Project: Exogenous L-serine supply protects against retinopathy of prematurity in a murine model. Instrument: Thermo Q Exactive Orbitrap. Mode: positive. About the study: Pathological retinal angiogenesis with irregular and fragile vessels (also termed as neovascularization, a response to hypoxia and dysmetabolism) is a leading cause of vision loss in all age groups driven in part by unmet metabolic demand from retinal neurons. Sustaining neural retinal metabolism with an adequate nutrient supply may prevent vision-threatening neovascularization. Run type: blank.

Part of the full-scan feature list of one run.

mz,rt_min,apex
399.3457,8.26,7.3e3
122.0580,8.28,6.7e3
244.1898,8.28,6.5e3
145.0491,8.32,8.6e3
373.1197,8.32,6.0e3
207.1584,8.32,5.9e3
145.0132,8.37,3.7e4
130.0649,8.37,9.7e3
249.0601,8.37,9.7e3
146.0596,8.39,4.1e4
227.0782,8.39,2.4e4
153.9986,8.39,2.3e4
159.0912,8.39,1.9e4
243.0521,8.39,1.7e4
132.0805,8.39,1.3e4
125.0959,8.39,6.8e3
114.1123,8.39,6.5e3
429.1470,8.39,6.4e3
145.1331,8.39,6.1e3
118.0651,8.41,5.0e4
84.0448,8.41,3.9e4
130.0497,8.41,3.8e4
144.0806,8.41,2.1e4
170.0595,8.41,7.3e3
265.0338,8.41,7.0e3
284.1330,8.44,7.9e3
135.1165,8.44,6.1e3
420.3177,8.46,8.8e3
144.1016,8.46,7.2e3
84.7692,8.46,7.1e3
141.9831,8.48,3.2e4
156.9901,8.48,2.6e4
105.0741,8.48,1.8e4
181.0137,8.48,9.9e3
169.0013,8.48,8.8e3
170.1534,8.48,7.6e3
388.3409,8.48,7.4e3
178.9856,8.51,4.5e4
214.9830,8.51,3.2e4
209.0122,8.51,3.1e4
208.9337,8.51,2.4e4
165.9904,8.51,2.2e4
164.9701,8.51,2.1e4
92.1106,8.51,1.8e4
216.9785,8.51,1.5e4
115.9641,8.51,1.1e4
230.9155,8.51,1.1e4
158.9855,8.51,1.0e4
226.9029,8.51,1.0e4
167.9858,8.51,8.6e3
246.8894,8.51,7.1e3
225.1953,8.51,6.7e3
311.2613,8.51,6.7e3
222.0070,8.51,6.0e3
186.9519,8.53,2.4e4
194.9966,8.53,2.1e4
224.9075,8.53,1.8e4
180.9810,8.53,1.7e4
184.0632,8.53,1.6e4
222.9493,8.53,1.3e4
210.9291,8.53,9.9e3
166.9655,8.53,8.7e3
169.9853,8.53,8.7e3
202.9628,8.53,7.4e3
202.9256,8.53,7.3e3
171.0991,8.53,6.9e3
213.0725,8.53,6.0e3
145.0141,8.55,3.0e4
139.1188,8.55,2.5e4
200.9674,8.55,2.0e4
184.0009,8.55,1.3e4
188.9472,8.55,1.3e4
104.0525,8.55,1.1e4
216.9413,8.55,6.8e3
175.0414,8.55,6.1e3
190.0118,8.57,4.7e4
155.0534,8.60,1.4e4
144.9505,8.62,3.5e4
224.0440,8.62,7.4e3
102.1280,8.64,4.3e4
200.0730,8.64,8.8e3
416.3723,8.64,6.3e3
244.1899,8.64,6.2e3
145.0129,8.66,3.3e4
148.0599,8.66,6.6e3
69.9030,8.66,6.2e3
145.0967,8.66,6.1e3
138.0483,8.69,2.3e4
100.0396,8.69,1.7e4
104.0530,8.69,1.7e4
93.0451,8.71,2.0e4
96.9221,8.71,1.8e4
78.3687,8.71,6.8e3
80.9483,8.73,3.1e4
121.0107,8.73,1.1e4
140.9587,8.73,8.7e3
168.0760,8.73,7.7e3
202.1178,8.73,7.0e3
273.0391,8.73,6.8e3
112.8958,8.76,1.4e4
82.9453,8.76,1.2e4
157.0603,8.76,9.1e3
379.2368,8.76,7.3e3
347.1437,8.76,7.3e3
184.1075,8.76,6.7e3
276.1068,8.76,6.0e3
174.9719,8.78,2.5e4
170.0641,8.78,2.4e4
101.0348,8.78,9.6e3
126.0773,8.78,7.1e3
148.0865,8.78,7.1e3
195.0869,8.78,6.8e3
473.3189,8.78,6.8e3
121.0315,8.80,9.8e3
135.1165,8.82,7.0e3
244.0919,8.85,1.9e4
122.1060,8.85,8.1e3
387.1355,8.85,7.0e3
150.0262,8.85,6.3e3
225.0412,8.85,6.3e3
74.0856,8.87,7.4e3
83.0860,8.87,6.7e3
320.2420,8.87,6.2e3
266.0737,8.92,9.0e3
153.0905,8.94,7.7e3
359.0242,8.94,7.0e3
140.0815,8.99,4.2e4
128.0816,8.99,1.9e4
146.0920,8.99,1.4e4
372.1492,8.99,1.4e4
96.0559,8.99,1.1e4
193.1077,8.99,1.0e4
112.0951,8.99,9.1e3
273.0598,8.99,8.7e3
129.0657,8.99,8.5e3
116.0818,8.99,7.2e3
144.1381,8.99,7.1e3
84.7697,8.99,7.1e3
184.1802,8.99,7.0e3
145.0139,9.03,3.6e4
230.0529,9.08,2.5e4
164.0912,9.08,2.5e4
146.9474,9.08,1.7e4
153.0532,9.08,6.8e3
105.0701,9.08,6.6e3
244.0783,9.08,6.3e3
183.1010,9.08,6.2e3
202.1543,9.10,9.7e3
146.1171,9.10,8.9e3
78.3693,9.10,7.5e3
279.1005,9.10,6.6e3
265.0024,9.10,6.4e3
135.0299,9.12,1.1e4
328.0618,9.12,6.9e3
122.0080,9.12,6.5e3
153.0402,9.15,7.9e3
323.1623,9.15,7.0e3
196.8837,9.15,6.3e3
145.0131,9.17,3.5e4
135.1165,9.22,7.9e3
259.1220,9.22,6.8e3
95.0243,9.24,1.4e4
210.8981,9.24,1.3e4
213.1260,9.24,1.1e4
240.1068,9.24,1.0e4
220.9901,9.24,1.0e4
294.8761,9.24,8.9e3
433.3301,9.24,6.6e3
391.2830,9.24,6.0e3
113.0347,9.26,2.8e4
124.1119,9.26,7.8e3
255.0602,9.26,7.0e3
400.8863,9.26,6.6e3
144.1016,9.31,1.1e4
187.1071,9.31,7.2e3
182.1646,9.33,1.3e4
107.0857,9.35,6.6e3
331.0629,9.38,1.1e4
285.0068,9.38,7.8e3
207.1584,9.38,6.4e3
283.0443,9.38,6.3e3
184.1802,9.38,6.1e3
144.9504,9.40,3.7e4
146.9479,9.40,1.7e4
385.1771,9.40,8.0e3
177.1268,9.42,7.1e3
436.1958,9.42,6.1e3
474.8923,9.45,7.1e3
318.9377,9.45,6.6e3
83.0860,9.45,6.5e3
164.1358,9.45,6.5e3
178.1333,9.47,1.7e4
126.0742,9.47,7.4e3
276.1068,9.47,6.4e3
184.0599,9.47,6.2e3
84.7708,9.49,7.2e3
144.0651,9.49,6.5e3
148.0034,9.49,6.0e3
74.1084,9.51,9.8e3
127.0501,9.54,2.3e4
